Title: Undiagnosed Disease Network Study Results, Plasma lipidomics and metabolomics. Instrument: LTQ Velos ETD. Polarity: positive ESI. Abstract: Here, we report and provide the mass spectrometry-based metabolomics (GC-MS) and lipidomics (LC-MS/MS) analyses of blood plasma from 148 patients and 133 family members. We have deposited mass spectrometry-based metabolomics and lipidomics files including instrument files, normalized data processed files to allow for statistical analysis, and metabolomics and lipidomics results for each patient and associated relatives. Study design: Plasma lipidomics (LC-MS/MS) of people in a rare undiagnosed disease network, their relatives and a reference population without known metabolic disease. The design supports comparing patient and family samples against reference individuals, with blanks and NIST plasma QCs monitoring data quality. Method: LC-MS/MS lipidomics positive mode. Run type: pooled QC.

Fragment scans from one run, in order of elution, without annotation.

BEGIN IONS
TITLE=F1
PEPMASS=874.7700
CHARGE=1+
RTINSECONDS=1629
573.444 11
574.467 38
575.451 45
576.482 45
577.467 45
599.482 4
600.495 15
601.472 23
602.469 31
603.465 35
839.702 10
856.785 11
857.676 100
END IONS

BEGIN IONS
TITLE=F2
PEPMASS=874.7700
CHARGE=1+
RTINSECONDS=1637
574.456 11
575.447 20
576.467 31
577.464 33
578.458 10
579.518 8
599.471 7
600.479 25
601.450 31
602.445 6
603.472 7
839.655 10
856.827 8
857.677 100
END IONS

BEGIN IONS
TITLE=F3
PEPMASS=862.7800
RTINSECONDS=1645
561.383 13
562.434 40
563.466 62
564.441 62
565.409 64
574.441 6
575.430 14
576.440 29
577.416 33
578.434 4
579.442 4
587.425 11
588.435 39
589.418 49
590.425 9
591.431 14
601.450 11
602.450 40
603.447 55
605.470 3
827.680 16
845.586 100
END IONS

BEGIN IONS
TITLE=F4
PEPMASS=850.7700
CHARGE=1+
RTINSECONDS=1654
549.452 31
550.464 100
551.445 100
575.480 17
576.483 58
577.481 81
578.482 45
579.494 50
603.516 3
604.508 16
605.474 22
833.615 34
END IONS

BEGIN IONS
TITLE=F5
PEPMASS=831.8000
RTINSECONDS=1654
95.085 4
109.101 4
225.221 5
226.225 4
272.297 4
273.300 4
501.467 3
523.472 14
524.476 37
525.479 36
570.549 20
571.551 79
572.554 100
575.506 8
END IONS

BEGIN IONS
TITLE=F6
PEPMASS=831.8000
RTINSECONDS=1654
523.510 12
524.491 34
525.497 32
549.495 7
570.608 25
571.597 88
572.570 100
575.514 12
577.497 5
603.644 4
814.773 9
END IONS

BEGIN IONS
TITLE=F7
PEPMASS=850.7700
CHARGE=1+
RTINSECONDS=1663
549.477 10
550.477 28
551.465 47
552.471 55
553.465 62
575.475 21
576.505 81
577.485 100
578.458 17
579.467 22
604.516 4
605.508 7
815.668 4
833.677 16
END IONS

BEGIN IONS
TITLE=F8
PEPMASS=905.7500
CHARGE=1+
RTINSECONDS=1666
599.537 18
601.551 10
603.549 11
604.549 5
605.564 5
621.524 28
623.524 100
624.516 8
625.526 72
626.524 6
627.518 6
649.539 21
887.814 6
888.762 3
END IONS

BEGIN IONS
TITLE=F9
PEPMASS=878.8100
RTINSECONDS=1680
577.570 34
578.519 100
579.471 94
603.510 15
604.519 53
605.501 55
861.058 4
861.833 20
END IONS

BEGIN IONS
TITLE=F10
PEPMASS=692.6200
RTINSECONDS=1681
285.240 3
369.349 49
370.368 100
371.446 41
529.452 3
604.561 4
611.771 3
656.635 4
674.662 16
675.630 43
END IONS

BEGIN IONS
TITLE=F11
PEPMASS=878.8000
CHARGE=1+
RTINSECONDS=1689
576.541 9
577.545 40
578.529 97
579.516 100
580.555 9
581.536 10
603.582 16
604.559 55
605.526 67
861.692 23
END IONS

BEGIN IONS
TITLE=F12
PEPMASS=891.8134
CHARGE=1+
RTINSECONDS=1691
591.449 53
592.445 100
603.486 28
604.452 54
618.490 3
874.687 15
END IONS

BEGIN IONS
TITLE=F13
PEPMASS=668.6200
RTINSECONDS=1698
369.319 34
370.322 100
371.311 69
650.769 4
651.611 10
END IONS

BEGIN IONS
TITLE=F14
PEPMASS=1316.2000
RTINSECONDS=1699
317.191 3
473.347 4
856.956 6
868.830 7
904.786 6
957.729 4
991.977 12
1157.670 15
1168.714 20
1182.827 5
1183.695 4
1184.895 10
1200.100 5
1226.087 13
1239.750 3
1256.777 4
1297.972 100
1298.923 35
END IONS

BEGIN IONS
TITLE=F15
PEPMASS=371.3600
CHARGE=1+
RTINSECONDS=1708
135.042 38
136.060 36
147.024 33
148.052 42
149.065 34
150.010 32
161.056 36
162.048 60
163.074 43
190.142 48
203.113 32
204.159 46
205.125 31
216.138 40
230.176 35
233.149 32
234.171 67
235.179 31
244.194 100
245.194 57
258.209 69
259.176 50
260.238 61
261.182 39
274.222 48
275.301 39
288.225 66
289.199 60
END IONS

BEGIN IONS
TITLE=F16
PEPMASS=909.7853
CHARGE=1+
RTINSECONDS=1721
597.505 3
599.493 4
603.527 10
605.564 14
606.553 4
607.612 3
625.553 91
626.565 16
627.544 100
628.521 16
629.531 11
653.567 9
909.777 91
END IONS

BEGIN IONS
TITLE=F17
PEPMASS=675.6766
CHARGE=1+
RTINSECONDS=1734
305.188 76
306.208 100
307.261 45
369.337 17
370.333 6
657.678 9
END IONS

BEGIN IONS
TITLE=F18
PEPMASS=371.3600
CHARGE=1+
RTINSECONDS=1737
135.044 34
136.044 26
147.084 29
148.086 36
149.078 29
161.118 46
162.108 40
176.112 28
189.194 25
190.166 38
203.179 28
204.158 43
215.172 26
216.206 51
220.184 27
230.154 36
234.200 38
243.181 44
244.209 100
245.232 42
258.270 59
259.284 44
260.240 64
261.226 29
274.227 52
288.285 57
289.268 34
314.306 27
END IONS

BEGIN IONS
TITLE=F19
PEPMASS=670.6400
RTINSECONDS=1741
194.022 5
303.236 100
345.303 7
367.184 4
369.331 20
370.349 22
371.383 13
409.290 4
555.410 4
583.355 4
609.831 4
611.300 5
625.591 4
652.485 10
653.583 7
END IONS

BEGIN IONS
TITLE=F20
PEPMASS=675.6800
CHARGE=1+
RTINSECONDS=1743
305.203 79
306.188 100
307.200 38
369.354 3
370.297 7
657.575 5
END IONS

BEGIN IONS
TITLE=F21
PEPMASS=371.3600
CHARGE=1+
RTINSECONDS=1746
135.003 44
136.025 41
147.021 38
148.014 46
149.023 36
150.106 37
162.077 65
163.069 34
190.091 53
203.108 36
204.179 52
205.177 38
206.199 32
216.099 39
230.098 36
234.153 52
235.150 40
243.126 43
244.153 100
245.123 69
258.182 47
259.171 60
260.168 66
261.161 51
274.196 48
275.145 33
288.201 71
289.220 52
END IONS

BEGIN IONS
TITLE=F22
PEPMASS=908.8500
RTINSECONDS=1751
577.493 4
578.498 10
579.463 14
605.529 26
606.582 87
607.541 100
608.519 41
609.497 45
625.481 5
633.560 3
634.533 11
635.543 15
891.828 9
END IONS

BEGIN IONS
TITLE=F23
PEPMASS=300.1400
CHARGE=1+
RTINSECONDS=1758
98.105 5
110.140 15
114.045 9
123.122 25
137.066 12
168.090 45
175.019 4
183.229 16
192.098 10
203.148 15
205.043 15
206.026 7
211.164 5
212.086 19
228.278 8
236.276 27
240.077 18
242.164 4
245.022 10
253.140 9
258.949 8
282.236 100
283.258 32
END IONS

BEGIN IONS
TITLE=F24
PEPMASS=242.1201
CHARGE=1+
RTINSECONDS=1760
98.033 6
121.091 5
146.165 3
169.009 13
182.090 100
182.906 7
195.249 3
196.112 6
199.908 12
206.074 6
223.272 4
224.269 45
END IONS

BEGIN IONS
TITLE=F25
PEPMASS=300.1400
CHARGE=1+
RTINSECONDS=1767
84.026 8
114.016 15
119.004 3
124.037 8
136.993 17
151.083 17
160.023 18
161.154 11
186.111 13
188.181 6
198.226 12
207.044 12
211.075 13
218.245 16
226.215 13
229.253 20
239.838 42
241.285 24
245.099 39
246.161 4
259.111 21
280.192 17
282.309 35
283.158 100
END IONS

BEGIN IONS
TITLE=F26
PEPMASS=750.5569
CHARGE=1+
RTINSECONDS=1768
322.321 11
357.171 12
369.412 12
416.219 12
499.413 16
553.382 16
560.328 12
593.136 16
606.396 16
614.254 26
626.622 16
634.335 12
656.730 15
663.394 32
664.825 26
665.634 22
690.345 54
691.181 20
692.349 100
704.612 13
706.321 16
714.242 19
715.170 18
715.840 12
720.917 16
731.920 32
732.622 91
733.516 60
END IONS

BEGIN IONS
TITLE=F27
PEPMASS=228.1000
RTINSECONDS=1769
69.090 6
93.112 8
109.103 6
111.080 5
123.988 4
128.004 4
139.012 4
139.992 9
148.924 5
150.047 5
150.987 5
152.135 8
155.052 10
166.871 8
167.934 88
169.112 34
170.012 33
172.072 4
175.221 6
186.820 100
188.067 12
191.121 5
192.148 29
198.020 5
204.987 9
209.170 7
210.214 85
211.135 55
END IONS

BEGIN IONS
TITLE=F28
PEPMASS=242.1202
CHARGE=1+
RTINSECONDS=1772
98.067 8
169.039 9
179.195 4
181.023 4
181.969 100
183.070 16
184.178 9
196.109 12
199.219 5
200.100 12
205.111 4
206.181 9
214.105 5
225.220 16
END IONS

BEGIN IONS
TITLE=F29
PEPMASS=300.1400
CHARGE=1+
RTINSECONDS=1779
96.127 42
112.045 18
168.027 42
171.167 26
183.000 32
195.209 13
212.252 14
239.851 100
241.099 67
242.140 9
253.274 8
258.053 26
265.271 51
END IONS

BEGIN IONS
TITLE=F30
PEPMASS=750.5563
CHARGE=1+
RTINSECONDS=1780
321.234 8
397.358 7
402.219 8
416.339 7
506.442 7
548.304 7
561.554 8
589.305 8
590.406 8
614.368 15
618.237 13
619.990 14
626.634 15
663.479 16
665.137 32
669.793 8
676.345 10
689.462 10
690.431 30
691.510 19
692.383 45
714.137 12
715.455 22
716.661 10
732.457 81
733.491 37
742.590 8
750.546 100
END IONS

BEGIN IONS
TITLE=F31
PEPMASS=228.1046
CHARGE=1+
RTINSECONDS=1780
95.128 7
101.980 4
112.106 5
128.109 6
133.094 5
142.169 11
150.186 3
154.084 11
165.051 11
166.993 3
167.921 100
169.015 22
169.969 61
171.215 6
181.194 7
182.138 18
184.157 5
186.052 21
186.989 52
188.802 3
191.146 5
192.110 29
193.080 13
199.832 8
209.173 12
210.117 91
211.204 67
226.184 5
END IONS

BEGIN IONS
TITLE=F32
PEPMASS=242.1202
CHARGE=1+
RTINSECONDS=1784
98.051 9
124.160 4
153.171 4
156.183 5
169.074 14
181.913 100
182.917 17
196.106 16
200.194 14
222.954 4
224.169 37
225.181 18
END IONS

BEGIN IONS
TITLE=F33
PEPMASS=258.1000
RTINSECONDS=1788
106.140 4
110.039 9
111.049 3
124.113 5
137.079 5
148.144 5
158.108 4
160.948 8
162.206 7
173.068 6
175.018 4
181.079 3
183.825 5
185.054 11
187.221 10
189.813 5
198.018 15
198.932 14
199.981 7
212.213 11
213.169 17
218.038 4
222.130 7
223.134 16
230.221 4
239.021 5
240.136 100
241.156 60
END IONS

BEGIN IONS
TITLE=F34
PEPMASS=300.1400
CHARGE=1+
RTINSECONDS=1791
72.021 23
122.950 20
158.855 5
160.130 4
168.010 8
198.851 3
212.206 12
232.119 7
239.989 16
244.117 21
245.068 17
254.109 4
258.317 38
265.124 27
271.166 11
272.200 9
282.792 100
END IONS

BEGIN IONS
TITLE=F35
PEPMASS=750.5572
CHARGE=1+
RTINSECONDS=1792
330.109 11
358.836 10
362.243 9
382.200 14
518.274 15
590.592 13
596.245 10
614.955 10
626.618 20
632.451 13
649.413 10
661.452 10
663.505 10
664.666 13
665.532 30
672.454 15
677.393 10
687.641 13
689.619 20
690.669 23
691.557 12
692.473 43
714.543 15
715.433 14
731.593 23
732.501 100
733.501 66
741.342 15
END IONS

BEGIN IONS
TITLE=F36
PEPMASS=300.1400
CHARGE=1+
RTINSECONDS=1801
73.058 8
95.110 14
100.062 11
109.066 19
167.151 17
180.915 8
208.021 10
208.875 7
212.086 11
226.205 48
226.838 13
240.034 11
254.122 17
256.044 11
257.320 6
258.165 10
264.235 32
282.301 18
283.332 100
END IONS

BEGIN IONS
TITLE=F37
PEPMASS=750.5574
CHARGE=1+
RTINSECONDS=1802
321.249 17
370.238 13
422.210 17
479.197 17
520.388 25
560.368 15
574.414 18
588.544 17
613.911 16
614.800 21
618.506 16
620.313 13
626.593 27
633.060 16
663.478 36
665.102 38
674.454 17
687.713 13
690.540 46
692.204 88
693.215 29
704.710 16
714.418 19
715.621 33
731.991 84
732.751 100
733.594 33
741.980 15
END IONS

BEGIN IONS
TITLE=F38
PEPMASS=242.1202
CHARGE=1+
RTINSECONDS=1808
97.953 10
128.133 3
141.967 7
147.111 4
169.041 7
170.219 6
181.938 100
182.988 16
184.136 8
196.251 7
197.976 5
200.062 11
206.149 7
223.022 11
224.162 54
225.154 14
END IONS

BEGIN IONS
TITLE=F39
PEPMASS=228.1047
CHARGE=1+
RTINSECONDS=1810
86.107 6
98.093 6
112.074 4
113.043 5
145.192 7
147.180 8
151.002 5
152.111 5
157.057 11
165.998 7
167.131 7
167.946 100
169.026 19
170.088 46
175.187 22
182.138 26
183.186 6
184.179 11
186.086 18
186.976 69
187.940 6
192.095 29
194.154 5
198.198 8
200.187 25
204.024 7
210.227 79
211.117 68
END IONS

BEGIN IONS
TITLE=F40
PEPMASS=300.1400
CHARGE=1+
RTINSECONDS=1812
109.089 12
110.991 6
123.053 8
163.162 13
168.093 9
177.142 4
186.047 36
210.074 8
241.251 8
242.838 11
245.178 11
254.099 9
258.186 15
263.888 10
268.212 9
282.239 91
283.141 100
END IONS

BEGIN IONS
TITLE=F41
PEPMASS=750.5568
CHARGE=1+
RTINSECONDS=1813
283.166 12
381.207 6
436.450 8
479.421 7
555.297 8
612.901 12
614.094 13
620.402 8
626.488 9
634.376 10
661.412 7
662.778 14
663.554 12
665.026 34
668.922 7
689.855 17
690.597 19
691.497 10
692.420 34
704.528 9
706.585 8
714.407 23
715.470 19
720.930 10
731.615 12
732.600 50
733.456 24
750.546 100
END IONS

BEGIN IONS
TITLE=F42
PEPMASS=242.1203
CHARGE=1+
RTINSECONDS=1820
169.120 9
182.030 100
183.001 23
184.068 4
200.146 15
205.836 11
214.202 6
223.218 11
224.213 42
225.205 13
END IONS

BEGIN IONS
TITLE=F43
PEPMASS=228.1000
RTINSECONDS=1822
97.109 6
100.066 4
109.047 11
112.152 16
114.072 7
123.094 9
127.141 4
140.136 5
152.088 13
154.815 14
166.182 3
167.895 100
170.114 84
175.054 10
181.109 4
182.100 22
182.927 5
185.090 7
186.114 23
186.877 48
192.174 32
193.154 17
196.064 6
200.048 8
210.164 82
211.084 52
213.108 6
225.841 3
END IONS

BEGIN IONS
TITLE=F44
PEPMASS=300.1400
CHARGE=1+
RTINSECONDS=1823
89.119 14
137.049 36
153.094 8
206.222 5
212.210 4
224.173 31
225.265 16
225.920 7
231.262 4
240.063 49
240.937 14
242.164 19
258.308 4
265.283 15
282.056 100
283.186 74
END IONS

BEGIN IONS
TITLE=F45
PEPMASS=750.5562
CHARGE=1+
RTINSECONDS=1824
323.177 8
390.197 9
410.069 10
490.503 9
547.210 9
613.915 23
614.986 13
626.593 14
627.536 10
636.440 8
644.451 9
662.283 17
663.419 21
665.302 14
666.300 8
674.737 9
689.382 13
690.514 22
691.494 30
692.458 54
693.329 13
705.347 12
714.406 28
715.549 25
718.628 9
723.640 14
732.501 100
733.611 32
END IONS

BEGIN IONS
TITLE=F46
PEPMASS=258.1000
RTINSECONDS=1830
100.136 9
132.012 5
140.174 6
142.159 10
158.026 4
167.789 4
168.866 12
170.200 4
180.218 9
183.237 4
190.001 10
190.941 6
195.102 5
198.011 14
199.118 24
200.138 9
213.139 5
214.050 7
215.018 8
216.159 14
216.911 4
217.924 7
223.263 11
224.138 6
226.150 4
230.266 7
240.037 100
241.155 93
END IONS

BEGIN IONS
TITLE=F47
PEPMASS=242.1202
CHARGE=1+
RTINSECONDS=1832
97.967 5
143.109 6
153.958 3
154.872 4
166.023 5
168.022 6
169.025 6
181.937 100
183.022 14
184.176 4
193.838 3
196.028 6
200.009 12
206.260 6
213.089 4
223.208 4
224.152 20
225.088 7
END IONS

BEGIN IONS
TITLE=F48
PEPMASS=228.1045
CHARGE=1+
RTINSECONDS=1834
88.077 11
100.137 6
121.042 4
123.050 4
125.135 9
126.111 4
128.097 11
133.839 4
135.000 5
143.020 6
152.158 5
155.065 8
166.092 7
167.852 87
169.054 47
170.019 100
182.123 31
186.082 32
186.906 74
188.054 7
192.106 42
193.101 29
196.194 4
200.169 9
205.008 10
209.255 10
210.153 100
211.051 57
END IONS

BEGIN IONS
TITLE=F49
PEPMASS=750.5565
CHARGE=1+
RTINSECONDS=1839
303.261 82
304.236 13
402.149 14
488.052 13
595.203 12
607.336 9
614.043 14
615.119 15
620.372 22
625.622 10
626.749 12
662.669 12
663.393 31
665.207 22
676.603 14
687.803 12
690.221 55
691.506 23
692.406 70
697.630 11
704.256 14
714.549 13
715.612 29
723.051 12
730.110 10
732.544 100
733.498 38
741.871 19
END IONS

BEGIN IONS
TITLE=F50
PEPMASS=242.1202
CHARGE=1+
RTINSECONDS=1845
84.996 3
98.026 7
142.024 4
156.048 4
164.120 7
164.985 5
165.970 3
168.073 4
182.035 100
183.020 10
184.012 8
184.982 5
196.143 11
199.197 4
200.097 6
206.055 3
224.139 42
225.043 15
END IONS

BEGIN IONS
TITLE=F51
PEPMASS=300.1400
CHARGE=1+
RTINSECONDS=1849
80.995 11
83.079 9
95.120 25
98.138 12
101.013 27
131.165 10
143.030 4
168.078 25
205.155 17
209.198 23
212.185 11
218.198 14
225.208 25
227.258 18
228.199 30
230.090 23
238.186 10
240.166 100
241.014 18
243.099 8
243.901 28
245.075 8
249.166 23
254.243 5
264.154 5
270.024 27
272.138 8
283.116 86
END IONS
